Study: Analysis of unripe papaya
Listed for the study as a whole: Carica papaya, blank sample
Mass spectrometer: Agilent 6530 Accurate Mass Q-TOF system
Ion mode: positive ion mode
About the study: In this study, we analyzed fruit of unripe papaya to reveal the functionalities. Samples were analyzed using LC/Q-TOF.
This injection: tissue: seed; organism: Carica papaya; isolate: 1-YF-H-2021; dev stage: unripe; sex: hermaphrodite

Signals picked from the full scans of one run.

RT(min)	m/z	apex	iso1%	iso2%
2.46	275.097	3.7e3	-	-
2.46	100.008	3.2e3	-	-
2.46	226.068	1.4e3	-	-
2.46	147.175	1.3e3	-	-
2.46	314.088	1.3e3	-	-
2.46	154.504	1.2e3	-	-
2.47	148.075	3.4e3	-	-
2.47	180.085	3.2e3	-	-
2.47	101.015	2.8e3	-	-
2.47	238.065	2.6e3	-	-
2.47	330.056	2.5e3	28	-
2.47	238.070	2.9e3	-	-
2.47	273.010	1.6e3	-	-
2.47	324.974	1.5e3	-	-
2.47	369.014	1.4e3	-	-
2.47	126.967	1.4e3	-	-
2.48	113.964	3.0e3	-	-
2.48	127.037	2.8e3	-	-
2.48	404.974	1.9e3	-	-
2.48	317.970	1.3e3	-	-
2.48	230.993	2.0e3	-	-
2.48	427.036	1.9e3	-	-
2.48	246.989	1.5e3	-	-
2.48	82.014	1.5e3	-	-
2.48	201.025	1.2e3	-	-
2.48	169.034	2.3e3	-	-
2.48	224.006	2.2e3	42	-
2.48	84.044	1.8e3	-	-
2.48	409.177	1.7e3	-	-
2.48	390.986	1.4e3	-	-
2.49	206.064	2.7e3	-	-
2.49	129.014	1.3e3	-	-
2.49	199.025	1.4e3	-	-
2.49	471.088	1.2e3	34	-
2.50	254.969	3.2e3	-	-
2.50	127.034	2.8e3	-	-
2.50	231.990	2.6e3	-	-
2.50	136.025	2.1e3	-	-
2.50	239.977	1.6e3	-	-
2.50	342.142	1.2e3	-	-
2.50	167.973	1.2e3	-	-
2.50	266.122	3.3e3	-	-
2.50	224.075	2.8e3	-	-
2.50	110.997	1.3e3	-	-
2.50	107.997	1.7e3	-	-
2.51	238.070	2.1e3	-	-
2.51	141.013	1.2e3	-	-
2.51	314.095	1.5e3	-	-
2.52	294.100	2.5e3	-	-
2.52	147.020	1.3e3	-	-
2.52	277.974	2.9e3	-	-
2.52	254.970	2.6e3	25	-
2.52	101.014	2.3e3	-	-
2.52	247.130	1.9e3	-	-
2.53	126.042	2.1e3	-	-
2.53	158.002	1.4e3	-	-
2.53	198.099	2.2e3	-	-
2.53	257.132	2.1e3	-	-
2.53	101.017	1.3e3	-	-
2.54	337.065	1.6e3	-	-
2.54	168.054	1.5e3	-	-
2.54	381.187	1.3e3	-	-
2.54	251.073	1.2e3	-	-
2.55	313.111	1.6e3	-	-
2.55	360.153	1.7e3	36	-
2.56	295.109	1.7e3	-	-
2.56	136.060	1.6e3	-	-
2.56	213.999	1.2e3	-	-
2.57	151.041	2.3e3	-	-
2.57	203.047	2.0e3	-	-
2.57	145.048	1.6e3	-	-
2.57	224.074	1.5e3	-	-
2.57	154.966	1.5e3	-	-
2.57	111.003	1.3e3	-	-
2.57	227.144	1.2e3	-	-
2.57	257.128	2.2e3	-	-
2.57	126.038	1.4e3	-	-
2.58	218.139	2.9e3	-	-
2.58	168.051	1.9e3	-	-
2.58	128.951	1.5e3	-	-
2.58	112.005	1.2e3	-	-
2.59	180.085	2.3e3	-	-
2.59	125.987	2.1e3	-	-
2.59	294.104	2.0e3	-	-
2.59	306.995	1.8e3	-	-
2.59	337.065	1.3e3	-	-
2.59	130.967	1.3e3	-	-
2.60	127.030	3.6e3	-	-
2.60	257.132	2.1e3	-	-
2.60	242.139	3.5e3	-	-
2.61	127.027	4.0e3	-	-
2.61	227.147	3.0e3	-	-
2.62	307.082	3.8e3	-	-
2.62	360.148	1.7e3	-	-
2.62	172.975	2.4e3	-	-
2.62	169.036	1.6e3	-	-
2.62	204.006	1.3e3	-	-
2.62	175.107	3.3e3	-	-
2.63	158.000	1.8e3	-	-
2.63	307.584	1.4e3	-	-
2.64	180.088	2.1e3	-	-
2.64	96.962	1.4e3	-	-
2.64	169.041	1.4e3	-	-
2.64	124.040	1.3e3	-	-
2.64	151.035	3.3e3	-	-
2.65	218.139	1.4e3	-	-
2.65	307.000	1.2e3	-	-
2.65	291.021	2.2e3	-	-
2.65	202.179	1.7e3	-	-
2.65	310.103	1.5e3	-	-
2.66	111.010	1.7e3	-	-
2.66	254.972	1.5e3	-	-
2.66	128.953	1.7e3	-	-
2.66	238.069	1.4e3	-	-
2.66	204.999	1.4e3	-	-
2.67	129.021	1.4e3	-	-
2.67	152.034	1.9e3	-	-
2.67	242.135	1.8e3	-	-
2.67	113.966	1.5e3	-	-
2.68	128.951	1.6e3	-	-
2.68	295.111	1.2e3	-	-
2.68	280.136	1.4e3	-	-
2.69	142.999	1.4e3	-	-
2.69	155.079	1.3e3	-	-
2.70	175.108	2.0e3	-	-
2.70	330.059	1.7e3	-	-
2.70	291.018	1.3e3	-	-
2.70	189.122	2.3e3	-	-
2.70	314.103	1.7e3	-	-
2.71	182.981	1.4e3	-	-
2.72	247.128	1.9e3	-	-
2.72	180.084	1.7e3	-	-
2.72	360.147	1.4e3	-	-
2.74	294.099	3.1e3	-	-
2.74	96.961	1.6e3	-	-
2.74	140.953	1.3e3	-	-
2.75	229.153	2.9e3	-	-
2.75	309.128	2.1e3	-	-
2.76	202.177	2.0e3	-	-
2.76	128.953	1.6e3	-	-
2.76	143.001	1.5e3	-	-
2.76	198.095	1.5e3	-	-
2.76	251.069	1.3e3	-	-
2.76	313.112	2.0e3	-	-
2.76	145.049	1.4e3	-	-
2.77	228.147	1.2e3	-	-
2.77	149.952	2.4e3	-	-
2.78	246.142	1.4e3	-	-
2.78	152.043	2.0e3	-	-
2.78	139.003	1.7e3	-	-
2.79	201.132	3.3e3	-	-
2.79	122.964	1.9e3	-	-
2.79	175.022	2.1e3	-	-
2.79	294.103	2.2e3	-	-
2.79	140.957	1.3e3	-	-
2.79	145.046	1.2e3	-	-
2.80	130.966	1.7e3	-	-
2.80	246.146	1.3e3	-	-
2.80	151.949	1.3e3	-	-
2.80	147.029	1.3e3	-	-
2.81	157.012	1.4e3	-	-
2.81	128.027	1.2e3	-	-
2.81	168.050	3.1e3	-	-
2.81	409.186	1.7e3	-	-
2.81	104.053	1.4e3	-	-
2.82	112.006	1.7e3	-	-
2.83	162.075	3.3e3	-	-
2.84	182.985	1.8e3	-	-
2.84	175.109	1.6e3	-	-
2.84	128.953	1.4e3	-	-
2.84	314.113	2.2e3	-	-
2.84	337.157	1.7e3	26	-
2.84	244.152	1.5e3	-	-
2.85	218.136	2.0e3	-	-
2.85	158.002	1.9e3	-	-
2.85	198.095	1.3e3	-	-
2.86	125.985	2.3e3	-	-
2.87	228.150	2.3e3	-	-
2.87	182.983	1.4e3	-	-
2.87	313.111	1.3e3	-	-
2.87	409.180	1.8e3	-	-
2.87	143.000	1.6e3	-	-
2.88	202.178	3.9e3	-	-
2.88	261.014	1.5e3	-	-
2.88	111.009	2.8e3	-	-
2.88	256.030	1.9e3	-	-
2.88	149.952	1.7e3	-	-
2.88	174.074	1.2e3	-	-
2.89	309.125	2.0e3	-	-
2.89	113.962	1.4e3	-	-
2.89	193.033	2.5e3	-	-
2.89	158.001	2.0e3	-	-
2.89	291.952	1.2e3	-	-
2.89	168.049	2.4e3	-	-
2.89	182.985	1.6e3	-	-
2.89	122.963	1.6e3	-	-
2.90	287.977	2.1e3	-	-
2.90	261.008	2.1e3	-	-
2.90	300.116	1.4e3	-	-
2.90	230.985	1.2e3	-	-
